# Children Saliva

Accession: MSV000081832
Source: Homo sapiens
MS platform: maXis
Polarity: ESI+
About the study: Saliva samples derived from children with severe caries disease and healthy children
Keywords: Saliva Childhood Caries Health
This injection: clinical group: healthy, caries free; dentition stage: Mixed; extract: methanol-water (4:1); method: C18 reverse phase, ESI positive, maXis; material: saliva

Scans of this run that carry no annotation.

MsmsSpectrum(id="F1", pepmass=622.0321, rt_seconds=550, ions=[(94.0718, 6), (125.1315, 9), (227.9275, 7), (264.0559, 5), (289.9397, 6), (291.8947, 7), (310.3150, 9), (312.1724, 7), (313.2793, 6), (344.0913, 6), (392.2339, 6), (413.9676, 6), (414.9737, 7), (477.9916, 10), (541.0063, 6), (553.3777, 12), (554.4113, 8), (559.0395, 6), (577.3959, 6), (619.5140, 7), (619.5808, 6), (622.0308, 100)])

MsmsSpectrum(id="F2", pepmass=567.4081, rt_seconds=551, ions=[(85.1008, 17), (111.1095, 20), (177.1264, 11), (247.1823, 15), (281.3010, 14), (282.2784, 49), (283.2755, 17), (299.3065, 29), (309.3344, 22), (310.2627, 10), (310.3114, 58), (313.1811, 12), (327.1949, 32), (327.3334, 23), (379.1733, 11), (455.2177, 17), (510.2010, 13), (530.4365, 10), (534.5377, 9), (565.3470, 15), (565.5732, 66), (567.4078, 100)])

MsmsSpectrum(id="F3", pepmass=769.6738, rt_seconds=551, ions=[(164.9846, 14), (166.9774, 6), (179.0009, 14), (180.9817, 5), (188.9884, 6), (194.9963, 12), (195.9987, 5), (196.0210, 8), (196.9841, 8), (205.0204, 8), (210.9875, 7), (213.0097, 8), (219.0273, 5), (229.0006, 20), (246.0445, 6), (251.0527, 5), (281.1017, 6), (299.0762, 5), (399.2736, 6), (606.3900, 5), (767.4558, 7), (769.6736, 100)])

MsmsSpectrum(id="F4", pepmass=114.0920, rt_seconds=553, ions=[(86.0608, 14), (114.0921, 100)])

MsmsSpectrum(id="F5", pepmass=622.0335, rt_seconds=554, ions=[(186.9590, 5), (225.9309, 5), (268.9424, 4), (290.1907, 5), (303.2910, 5), (329.9576, 4), (349.2644, 5), (349.9667, 4), (351.9618, 4), (366.2023, 6), (393.9199, 4), (426.4708, 4), (432.3849, 4), (477.9843, 7), (478.4275, 5), (497.4273, 5), (539.9932, 9), (553.4009, 4), (605.5111, 5), (618.5543, 6), (620.4807, 4), (622.0281, 100)])

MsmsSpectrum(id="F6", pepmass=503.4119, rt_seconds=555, ions=[(77.0049, 15), (99.0564, 13), (113.1338, 12), (123.1151, 17), (127.1441, 10), (132.0202, 10), (183.2090, 13), (191.1748, 13), (225.2199, 9), (294.2191, 12), (298.1361, 9), (317.2152, 36), (384.9553, 11), (425.3703, 10), (429.4514, 15), (457.3961, 12), (459.4001, 12), (500.3666, 10), (500.4207, 26), (501.3702, 16), (501.4622, 35), (503.4111, 100)])

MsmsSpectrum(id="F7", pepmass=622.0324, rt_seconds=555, ions=[(86.0708, 12), (120.9947, 8), (163.0751, 13), (207.9515, 12), (229.9181, 11), (247.9335, 11), (267.9396, 26), (270.9196, 11), (274.9327, 9), (288.9325, 13), (290.9224, 9), (318.1719, 8), (331.9480, 12), (379.1494, 10), (434.5062, 8), (455.9867, 8), (459.4425, 11), (547.3639, 9), (558.4338, 9), (619.6111, 10), (620.4008, 8), (622.0265, 100)])

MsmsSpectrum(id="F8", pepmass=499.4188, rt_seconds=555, ions=[(99.0272, 26), (115.0555, 38), (120.9964, 28), (125.1324, 39), (137.0201, 31), (138.9978, 25), (145.0293, 30), (151.0564, 33), (169.0713, 33), (245.2325, 42), (291.1949, 17), (331.2247, 42), (350.3024, 36), (383.3289, 29), (457.3831, 14), (457.4185, 48), (458.3785, 23), (475.4102, 38), (476.4044, 22), (477.3963, 36), (496.3700, 20), (499.4208, 100)])

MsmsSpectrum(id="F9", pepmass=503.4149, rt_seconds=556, ions=[(77.0109, 20), (105.0017, 10), (176.9812, 9), (183.2124, 17), (241.2171, 11), (253.2127, 14), (265.1903, 26), (275.2809, 13), (315.3046, 11), (316.2141, 13), (317.2465, 9), (338.0545, 15), (345.1594, 12), (404.3629, 14), (430.4041, 9), (445.4350, 11), (445.4832, 16), (447.3818, 13), (465.3733, 14), (501.3305, 14), (501.4470, 42), (503.4098, 100)])

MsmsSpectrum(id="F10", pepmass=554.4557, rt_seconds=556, ions=[(193.1022, 63), (223.2466, 69), (239.2344, 67), (256.2682, 69), (274.2232, 46), (277.2106, 40), (280.2617, 70), (285.0162, 56), (298.2328, 72), (311.1620, 100), (388.2548, 59), (407.2969, 35), (444.3854, 41), (487.4122, 48), (496.4004, 65), (513.3744, 40), (513.4451, 57), (517.5392, 42), (551.6294, 85), (552.3808, 47), (552.5480, 42), (552.6439, 42)])

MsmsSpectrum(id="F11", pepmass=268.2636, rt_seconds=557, ions=[(139.1521, 15), (226.2534, 18), (251.1923, 15), (268.2608, 100)])

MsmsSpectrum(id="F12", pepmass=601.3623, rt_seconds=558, ions=[(123.1162, 5), (179.0039, 8), (194.9938, 5), (197.0116, 7), (198.2319, 3), (213.0065, 4), (229.0019, 5), (251.0835, 4), (281.1030, 7), (307.1963, 4), (369.2050, 4), (376.3188, 3), (380.1699, 3), (415.2293, 4), (530.4862, 5), (537.3841, 3), (559.4499, 3), (581.4860, 3), (597.5159, 3), (598.4624, 3), (599.4813, 6), (601.3544, 100)])

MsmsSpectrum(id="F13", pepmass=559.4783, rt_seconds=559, ions=[(85.1028, 25), (97.0988, 20), (98.1021, 22), (114.0914, 32), (120.9934, 35), (122.9845, 22), (123.0105, 36), (123.0788, 26), (125.1296, 30), (139.0072, 25), (139.0891, 34), (167.1880, 27), (249.2587, 23), (289.1777, 31), (290.1935, 22), (307.1906, 30), (363.2148, 22), (389.2145, 22), (541.4630, 100), (542.4675, 51), (543.4614, 28), (559.4794, 49)])

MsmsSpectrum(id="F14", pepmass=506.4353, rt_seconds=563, ions=[(82.9912, 36), (85.1032, 46), (99.1151, 37), (113.1359, 37), (123.1150, 34), (127.1490, 35), (175.1423, 28), (177.1607, 27), (183.2097, 94), (184.2129, 100), (251.0905, 20), (265.1910, 75), (289.2077, 21), (296.2942, 20), (318.1988, 29), (395.3044, 29), (427.4273, 20), (447.3940, 28), (448.4225, 19), (469.2330, 28), (488.4761, 24), (503.4493, 12)])

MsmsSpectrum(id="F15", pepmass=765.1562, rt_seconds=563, ions=[(124.0813, 5), (179.0033, 5), (208.0329, 4), (223.0718, 5), (224.0625, 5), (268.9963, 7), (281.0479, 8), (283.0482, 5), (300.0584, 6), (301.0658, 8), (302.0573, 5), (355.0700, 13), (356.0693, 16), (357.0672, 10), (371.0995, 6), (372.0981, 13), (372.1312, 5), (373.0969, 8), (601.4848, 5), (762.2007, 15), (763.1894, 8), (765.1523, 100)])

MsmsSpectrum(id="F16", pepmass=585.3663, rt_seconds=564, ions=[(110.0594, 15), (165.1295, 18), (280.2629, 13), (280.2881, 8), (306.1222, 9), (314.1815, 19), (332.1158, 10), (345.1515, 43), (362.1399, 17), (362.1847, 29), (418.2505, 46), (419.2465, 17), (474.3086, 50), (475.3301, 12), (519.3214, 9), (530.3741, 11), (531.3773, 10), (532.3723, 13), (582.4477, 25), (582.5457, 9), (583.4700, 23), (585.3638, 100)])

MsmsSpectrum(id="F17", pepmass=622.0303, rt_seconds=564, ions=[(205.9683, 7), (216.1365, 10), (229.9199, 7), (232.9753, 9), (247.9992, 7), (248.9196, 8), (274.9357, 10), (288.9287, 9), (327.2887, 9), (333.0009, 9), (337.2341, 8), (358.9673, 8), (361.3571, 7), (395.2891, 7), (412.0161, 8), (413.9801, 8), (422.3076, 7), (477.9904, 9), (548.3499, 7), (618.6041, 10), (620.5266, 10), (622.0246, 100)])

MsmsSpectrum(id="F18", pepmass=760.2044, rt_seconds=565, ions=[(223.0638, 63), (225.0450, 32), (249.9832, 18), (267.0017, 24), (281.0535, 65), (282.0558, 14), (283.0627, 24), (285.0051, 24), (299.0614, 29), (300.0579, 13), (341.0132, 19), (355.0691, 100), (356.0659, 25), (371.1017, 69), (372.1068, 35), (373.0844, 30), (374.1089, 14), (429.0934, 24), (447.1215, 15), (511.3230, 12), (756.5221, 12), (760.2009, 69)])

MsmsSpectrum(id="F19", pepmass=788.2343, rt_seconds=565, ions=[(102.0725, 22), (151.1474, 20), (194.9890, 13), (221.0851, 28), (237.0807, 14), (281.1023, 17), (283.2653, 26), (343.0839, 16), (360.0134, 21), (371.1018, 15), (515.3745, 22), (534.3816, 16), (535.3848, 23), (589.3381, 14), (660.3409, 16), (749.4681, 13), (772.5736, 17), (784.1744, 21), (785.5040, 21), (785.5643, 19), (785.6664, 13), (788.2324, 100)])

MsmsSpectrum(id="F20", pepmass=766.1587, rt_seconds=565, ions=[(178.9936, 17), (192.9785, 15), (194.9964, 20), (208.0423, 23), (223.0378, 25), (225.0422, 25), (225.0684, 17), (226.0414, 19), (233.0003, 16), (282.0497, 16), (283.0529, 23), (287.0004, 14), (356.0713, 18), (371.0952, 34), (401.2077, 15), (432.0802, 15), (476.3063, 29), (491.3007, 16), (567.3326, 20), (569.3237, 20), (603.4939, 25), (766.1623, 100)])

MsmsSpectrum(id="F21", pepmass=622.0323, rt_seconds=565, ions=[(109.0991, 11), (226.0197, 9), (227.9319, 12), (266.9874, 10), (269.9333, 11), (285.9406, 11), (287.9521, 12), (289.0050, 11), (447.2810, 11), (455.9853, 10), (475.9909, 18), (477.9949, 15), (497.3497, 15), (498.3889, 11), (506.4073, 13), (561.5241, 13), (618.5708, 10), (619.4086, 10), (619.5068, 13), (620.4583, 12), (620.5084, 18), (622.0352, 100)])

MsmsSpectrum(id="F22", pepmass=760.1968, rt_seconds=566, ions=[(207.0294, 65), (208.0251, 18), (211.0182, 18), (223.0458, 31), (223.0587, 32), (266.0049, 22), (267.0055, 72), (267.9962, 31), (281.0479, 65), (282.0420, 32), (285.0043, 26), (289.0826, 24), (299.0642, 41), (300.0674, 27), (355.0723, 100), (356.0770, 29), (371.0997, 64), (372.1018, 56), (375.0814, 20), (431.0752, 25), (601.4885, 26), (716.4516, 18)])

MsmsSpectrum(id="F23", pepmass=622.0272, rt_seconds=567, ions=[(156.1404, 6), (229.9211, 6), (270.9962, 8), (274.9301, 5), (290.9288, 7), (292.9231, 6), (329.9692, 6), (331.9667, 7), (332.9330, 6), (382.4356, 8), (399.1321, 11), (416.9671, 6), (455.1946, 13), (468.5146, 5), (475.4184, 6), (475.9949, 5), (510.2813, 5), (511.2413, 5), (539.9906, 8), (566.3392, 5), (567.3114, 8), (622.0286, 100)])

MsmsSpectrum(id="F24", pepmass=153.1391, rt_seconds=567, ions=[(108.0570, 19), (110.0706, 30), (111.0887, 8), (112.0901, 16), (153.1370, 100)])

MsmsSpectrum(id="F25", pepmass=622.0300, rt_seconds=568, ions=[(123.1119, 7), (190.0397, 9), (269.9354, 7), (287.9566, 9), (331.9484, 7), (338.3391, 12), (343.0815, 7), (391.9732, 6), (393.9690, 8), (399.1447, 7), (434.3047, 8), (439.1972, 8), (453.2092, 7), (453.3814, 7), (457.9764, 9), (477.9877, 12), (511.2849, 8), (512.2547, 8), (539.9977, 10), (567.3181, 9), (589.6303, 12), (622.0250, 100)])

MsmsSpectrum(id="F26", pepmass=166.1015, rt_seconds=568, ions=[(107.0805, 5), (121.0765, 27), (124.0802, 8), (125.0777, 86), (139.9819, 29), (166.0989, 100)])

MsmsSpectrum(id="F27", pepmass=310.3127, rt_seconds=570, ions=[(111.1127, 20), (269.3098, 11), (308.2216, 21), (308.2501, 20), (308.2867, 23), (310.3141, 100)])

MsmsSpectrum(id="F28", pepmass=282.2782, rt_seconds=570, ions=[(95.0854, 6), (101.0737, 8), (107.0845, 8), (125.0565, 17), (149.1268, 6), (214.1266, 9), (223.2383, 10), (240.2626, 23), (261.8885, 11), (282.2764, 100)])

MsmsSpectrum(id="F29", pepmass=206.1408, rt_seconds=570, ions=[(151.0861, 100), (163.0931, 92), (179.1121, 90)])

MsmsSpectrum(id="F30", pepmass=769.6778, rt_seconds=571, ions=[(176.9839, 5), (178.9617, 7), (180.0046, 8), (181.9883, 5), (194.9929, 13), (195.9934, 8), (198.9911, 6), (213.0173, 8), (249.0823, 7), (251.0801, 8), (268.0835, 12), (315.1572, 10), (373.1918, 7), (431.2776, 7), (449.3021, 11), (485.1678, 6), (731.4434, 7), (746.8005, 8), (766.1519, 6), (766.6865, 6), (767.8160, 8), (769.6762, 100)])

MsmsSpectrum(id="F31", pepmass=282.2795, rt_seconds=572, ions=[(127.0833, 16), (226.1267, 8), (240.2740, 6), (250.1149, 10), (265.2470, 7), (282.2761, 100)])

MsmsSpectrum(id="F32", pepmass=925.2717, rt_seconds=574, ions=[(97.1056, 3), (225.0441, 4), (238.9693, 5), (252.9922, 3), (255.9554, 4), (259.0018, 3), (281.0510, 5), (282.0422, 4), (330.9727, 3), (359.0264, 4), (371.1026, 6), (375.0753, 3), (398.0569, 4), (430.0966, 3), (447.1073, 3), (677.5003, 4), (677.9866, 3), (678.9918, 3), (789.9802, 6), (867.3636, 4), (922.0082, 100), (923.0140, 16)])

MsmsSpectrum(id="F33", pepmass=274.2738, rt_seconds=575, ions=[(173.1185, 35), (185.1154, 30), (255.1211, 29), (272.1515, 18), (272.2466, 5), (274.2726, 100)])

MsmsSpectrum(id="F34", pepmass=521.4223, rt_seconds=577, ions=[(183.2108, 3), (223.0683, 2), (255.0019, 1), (301.1823, 2), (330.8480, 2), (353.2286, 1), (353.2816, 2), (354.2374, 1), (354.3033, 2), (378.1651, 1), (469.4652, 4), (477.2152, 1), (501.5316, 2), (504.1192, 2), (504.3809, 1), (517.7134, 1), (518.3453, 2), (518.4659, 2), (519.4996, 3), (521.4179, 100)])

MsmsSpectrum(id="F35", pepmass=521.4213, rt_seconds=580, ions=[(123.1147, 5), (221.1870, 4), (223.0626, 6), (271.1385, 4), (282.0947, 9), (284.0416, 4), (297.0158, 5), (299.0471, 4), (299.0808, 5), (300.0621, 5), (330.3206, 3), (459.4377, 5), (482.4430, 6), (506.1005, 5), (513.6183, 3), (519.3583, 4), (519.4095, 6), (519.5026, 6), (521.4180, 100)])

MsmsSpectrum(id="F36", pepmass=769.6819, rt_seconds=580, ions=[(124.0837, 49), (164.9813, 63), (165.9876, 44), (176.9807, 33), (178.9973, 100), (180.9763, 30), (180.9922, 37), (194.9930, 70), (196.9834, 29), (197.9626, 30), (213.0051, 30), (214.9857, 29), (228.9964, 30), (249.0478, 31), (249.0795, 34), (435.2887, 32), (535.3232, 48), (646.6155, 42), (648.4775, 44), (753.6569, 31), (767.7047, 35), (767.7969, 41)])

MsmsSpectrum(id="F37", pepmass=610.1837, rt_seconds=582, ions=[(149.0638, 17), (239.0919, 32), (265.0161, 30), (267.0020, 25), (274.1848, 20), (281.0461, 37), (285.0084, 50), (300.0594, 22), (324.2802, 23), (326.9250, 17), (328.9674, 16), (355.0677, 100), (356.0678, 46), (357.0649, 29), (384.9472, 19), (400.9593, 27), (415.0482, 19), (415.9995, 19), (541.4276, 30), (564.4613, 17), (607.5639, 24), (610.1810, 71)])

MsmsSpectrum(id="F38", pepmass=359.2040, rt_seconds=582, ions=[(207.1024, 97), (207.1975, 16), (342.2485, 100), (357.2256, 70), (357.2646, 63)])

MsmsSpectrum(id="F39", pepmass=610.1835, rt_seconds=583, ions=[(97.0636, 7), (148.0686, 6), (207.0283, 6), (221.0836, 17), (239.0927, 12), (266.9944, 18), (267.9956, 6), (281.0460, 13), (282.0515, 13), (285.0052, 12), (287.0131, 11), (299.0589, 10), (303.0088, 6), (355.0101, 6), (355.0680, 64), (355.1967, 7), (356.0706, 19), (357.0620, 6), (400.9738, 6), (594.1416, 6), (606.8542, 7), (610.1788, 100)])

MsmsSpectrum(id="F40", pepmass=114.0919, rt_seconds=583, ions=[(113.1037, 19), (114.0643, 20), (114.0911, 100), (114.1193, 5)])

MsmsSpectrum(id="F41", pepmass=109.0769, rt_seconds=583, ions=[(108.0515, 12), (108.0799, 30), (109.0755, 100), (109.4744, 3)])

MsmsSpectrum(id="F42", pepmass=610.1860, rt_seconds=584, ions=[(127.0333, 23), (207.0349, 15), (221.0945, 21), (239.1006, 25), (267.9904, 18), (281.0462, 37), (341.0143, 19), (344.9810, 14), (355.0671, 26), (355.0860, 37), (356.0711, 100), (371.1130, 17), (373.0871, 22), (387.2784, 17), (415.0258, 34), (436.3916, 19), (454.4925, 17), (455.5011, 16), (580.1040, 16), (591.4949, 14), (607.5718, 14), (610.1871, 69)])

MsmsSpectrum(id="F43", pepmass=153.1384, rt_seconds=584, ions=[(111.0528, 23), (123.0915, 16), (153.1410, 100)])

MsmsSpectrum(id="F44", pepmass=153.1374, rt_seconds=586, ions=[(110.0681, 12), (153.1373, 100)])

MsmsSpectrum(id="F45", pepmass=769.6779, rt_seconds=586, ions=[(164.9798, 13), (178.9861, 26), (179.0069, 7), (179.0303, 13), (194.9939, 33), (196.9883, 14), (213.0057, 13), (228.9986, 14), (374.3256, 6), (450.2902, 4), (766.8109, 9), (767.7028, 13), (769.6705, 100)])

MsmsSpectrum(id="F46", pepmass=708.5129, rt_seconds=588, ions=[(251.0447, 7), (307.1114, 8), (327.0803, 10), (329.0833, 4), (383.1371, 28), (384.1434, 16), (439.2041, 60), (440.2070, 10), (441.2144, 6), (495.2668, 80), (496.2686, 15), (551.3300, 66), (552.3257, 15), (553.3622, 3), (607.3920, 55), (608.3914, 36), (609.4184, 5), (663.4531, 72), (664.4560, 41), (665.4553, 8), (706.1541, 9), (708.5134, 100)])

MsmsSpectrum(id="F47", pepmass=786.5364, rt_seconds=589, ions=[(123.0928, 13), (124.0863, 100), (125.0829, 17), (126.0853, 2), (327.0776, 5), (383.1382, 10), (384.1604, 3), (439.2048, 8), (440.2068, 6), (495.2683, 17), (496.2649, 3), (551.3234, 13), (552.3371, 3), (607.3942, 10), (608.3978, 9), (663.4576, 48), (664.4600, 15), (665.4749, 2), (786.5267, 8)])

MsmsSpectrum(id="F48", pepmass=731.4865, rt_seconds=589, ions=[(196.0990, 7), (327.0833, 5), (344.9696, 5), (420.0882, 7), (439.1970, 10), (551.3267, 22), (552.3256, 6), (555.5455, 4), (607.3875, 17), (608.3776, 5), (625.4659, 4), (663.4522, 28), (684.8890, 11), (685.4258, 18), (686.4429, 41), (687.3601, 5), (687.4385, 100), (688.4445, 35), (689.4312, 7), (719.4173, 6), (728.4972, 6), (731.4894, 38)])

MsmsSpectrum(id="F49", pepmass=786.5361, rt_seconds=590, ions=[(123.0916, 16), (124.0871, 100), (125.0824, 27), (127.0870, 4), (327.0771, 5), (383.1404, 5), (439.2048, 11), (440.2054, 2), (495.2623, 15), (496.2697, 4), (551.3242, 10), (552.3313, 4), (607.3908, 11), (608.3889, 6), (663.4517, 39), (664.4562, 18), (665.4584, 3), (786.5307, 10)])

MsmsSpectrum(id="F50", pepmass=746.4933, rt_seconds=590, ions=[(83.0611, 17), (84.0434, 6), (84.0819, 4), (327.0726, 13), (328.0784, 4), (383.1390, 20), (439.2000, 33), (440.2215, 8), (495.2635, 57), (496.2723, 18), (551.2405, 4), (551.3282, 43), (552.3286, 12), (607.3873, 43), (608.3934, 11), (609.3953, 5), (663.3842, 4), (663.4508, 100), (664.4569, 44), (665.4672, 11), (685.4285, 6), (746.4825, 10)])

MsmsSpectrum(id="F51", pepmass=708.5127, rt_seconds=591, ions=[(251.0471, 3), (327.0771, 17), (328.0755, 2), (363.1684, 2), (383.1378, 18), (384.1391, 6), (439.2014, 42), (440.2012, 8), (441.2076, 2), (495.2639, 69), (496.2694, 17), (497.2801, 2), (551.3267, 45), (552.3306, 19), (553.3384, 3), (607.3895, 39), (608.3975, 20), (609.3992, 6), (663.4532, 74), (664.4552, 40), (665.4621, 11), (708.5075, 100)])

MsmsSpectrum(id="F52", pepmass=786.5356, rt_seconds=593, ions=[(123.0908, 8), (124.0869, 100), (125.0828, 24), (126.1013, 2), (127.0851, 3), (384.1440, 3), (439.2018, 5), (495.2663, 8), (551.3271, 10), (607.3893, 10), (608.3883, 4), (663.4552, 32), (664.4595, 12), (665.4589, 4), (786.5263, 7)])

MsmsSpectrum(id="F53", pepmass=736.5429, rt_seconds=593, ions=[(75.1007, 21), (139.1102, 25), (153.1621, 29), (179.1093, 21), (189.1090, 17), (327.0714, 45), (383.1387, 28), (439.2018, 65), (440.2084, 45), (495.2718, 28), (600.4712, 23), (607.3845, 19), (632.4416, 18), (663.4555, 100), (664.4475, 44), (665.4552, 18), (677.4127, 22), (733.5182, 26), (733.7973, 43), (734.5043, 31), (734.7917, 25), (736.5447, 88)])

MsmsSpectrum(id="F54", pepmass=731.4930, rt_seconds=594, ions=[(215.1833, 9), (252.0511, 6), (331.3031, 8), (495.2671, 10), (551.3303, 12), (608.3836, 8), (663.4411, 8), (663.4694, 11), (664.4579, 9), (669.7020, 8), (686.4438, 100), (687.4503, 91), (687.7845, 7), (688.4506, 32), (689.4565, 7), (692.4048, 7), (692.9003, 7), (727.4680, 12), (727.7130, 8), (727.7842, 8), (728.4814, 10), (731.4945, 56)])

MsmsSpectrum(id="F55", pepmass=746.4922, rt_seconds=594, ions=[(83.0588, 54), (87.0565, 37), (87.0884, 30), (151.1496, 20), (181.1219, 15), (251.0428, 16), (439.2091, 44), (440.2063, 33), (495.2612, 79), (496.2672, 15), (551.3267, 52), (552.3289, 34), (553.3313, 21), (554.3391, 25), (607.3849, 92), (608.3950, 15), (611.4256, 14), (663.4506, 100), (664.4614, 59), (685.4483, 47), (686.4570, 22), (746.4998, 15)])

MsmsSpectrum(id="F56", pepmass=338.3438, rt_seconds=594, ions=[(97.1024, 27), (150.1332, 100), (255.1644, 59), (273.9857, 68), (318.1951, 50), (320.3041, 72), (321.3059, 65)])

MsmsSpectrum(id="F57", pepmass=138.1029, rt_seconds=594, ions=[(97.0748, 5), (138.1033, 100)])

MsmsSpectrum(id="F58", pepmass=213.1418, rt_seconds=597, ions=[(112.0441, 19), (173.1021, 11), (213.1389, 100)])

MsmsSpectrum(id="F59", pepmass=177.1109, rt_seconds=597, ions=[(118.0366, 39), (121.0667, 51), (159.0900, 26), (160.0762, 33), (161.1118, 46), (175.1105, 33), (177.1085, 100)])

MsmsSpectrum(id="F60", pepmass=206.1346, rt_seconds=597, ions=[(124.0945, 57), (140.1079, 42), (164.0794, 94), (164.1202, 100), (190.1323, 61)])

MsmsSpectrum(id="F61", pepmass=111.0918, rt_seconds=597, ions=[(110.0704, 61), (111.0191, 6), (111.0646, 14), (111.0915, 100)])

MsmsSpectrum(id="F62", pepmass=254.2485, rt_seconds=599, ions=[(95.0849, 73), (119.9584, 72), (145.9511, 49), (158.9837, 38), (171.9913, 70), (173.9896, 100), (175.0370, 52), (204.9139, 42), (212.1330, 81), (212.2329, 71), (214.9133, 77), (232.0518, 27), (247.9846, 83), (250.8818, 65)])

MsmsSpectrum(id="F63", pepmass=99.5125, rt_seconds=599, ions=[(74.9354, 6), (78.9998, 30), (79.0166, 8), (82.9965, 8), (83.9950, 8), (87.0061, 14), (88.0037, 100), (89.0019, 47), (90.9661, 5), (91.0065, 15), (91.1246, 6), (92.9444, 6), (97.0103, 44), (98.0035, 29)])

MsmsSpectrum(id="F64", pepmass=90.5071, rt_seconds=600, ions=[(77.9985, 9), (78.9994, 28), (82.9980, 13), (83.9972, 20), (87.0039, 30), (88.0042, 100), (89.0014, 37)])

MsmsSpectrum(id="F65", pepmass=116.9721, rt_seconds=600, ions=[(76.9342, 18), (94.9473, 21), (97.9548, 34), (98.9775, 10), (106.0161, 33), (114.9688, 12), (116.9709, 100)])

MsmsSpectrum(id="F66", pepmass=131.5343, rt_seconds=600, ions=[(88.0184, 11), (90.9020, 35), (97.0075, 18), (98.9644, 11), (100.0160, 34), (108.9620, 13), (110.0190, 19), (111.0193, 100), (112.0168, 30), (113.9637, 9), (115.9635, 45), (117.0276, 22), (117.9723, 11), (118.9682, 32), (121.9698, 22), (122.0146, 15), (122.9625, 18), (124.9640, 28), (126.9652, 5), (128.9669, 14)])
